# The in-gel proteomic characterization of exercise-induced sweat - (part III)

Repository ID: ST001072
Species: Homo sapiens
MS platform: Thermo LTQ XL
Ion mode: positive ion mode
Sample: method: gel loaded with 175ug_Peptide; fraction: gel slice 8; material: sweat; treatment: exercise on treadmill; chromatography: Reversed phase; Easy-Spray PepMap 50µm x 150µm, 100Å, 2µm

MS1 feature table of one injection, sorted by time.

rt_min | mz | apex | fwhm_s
31.12 | 584.068 | 2.3e3 | 29
31.17 | 409.293 | 4.3e3 | 49
31.17 | 416.262 | 2.5e3 | 54
31.17 | 506.985 | 2.0e3 | 84
31.25 | 1024.567 | 1.1e4 | 23
31.25 | 913.536 | 5.8e3 | 34
31.25 | 914.408 | 4.7e3 | 36
31.25 | 484.204 | 2.2e3 | 19
31.25 | 427.018 | 2.0e3 | 34
31.36 | 919.473 | 7.9e3 | 28
31.36 | 905.351 | 7.8e3 | 31
31.36 | 876.432 | 5.3e3 | 23
31.36 | 361.026 | 3.1e3 | 149
31.50 | 367.127 | 4.1e3 | 62
31.55 | 706.107 | 3.7e3 | 29
31.72 | 409.036 | 7.0e3 | 74
31.72 | 547.249 | 3.0e3 | 74
31.72 | 1142.509 | 2.6e3 | 34
31.72 | 370.005 | 1.9e3 | 40
31.75 | 471.075 | 1.8e3 | 25
31.82 | 682.874 | 2.3e3 | 27
31.82 | 386.141 | 2.3e3 | 62
31.87 | 390.199 | 9.4e3 | 12
31.87 | 889.427 | 8.1e3 | 21
31.87 | 576.263 | 7.2e3 | 12
31.87 | 760.385 | 6.6e3 | 12
31.87 | 427.159 | 5.5e3 | 52
31.87 | 1017.486 | 5.1e3 | 31
31.87 | 405.178 | 3.9e3 | 34
31.87 | 461.236 | 2.6e3 | 21
31.87 | 383.975 | 1.6e3 | 14
31.98 | 390.235 | 2.4e3 | 21
32.14 | 922.465 | 6.4e3 | 25
32.14 | 722.347 | 4.3e3 | 37
32.14 | 821.425 | 2.9e3 | 28
32.29 | 475.004 | 1.9e3 | 30
32.40 | 393.298 | 5.0e3 | 199
32.40 | 527.246 | 2.9e3 | 72
32.41 | 503.108 | 2.3e3 | 44
32.45 | 905.351 | 3.6e3 | 21
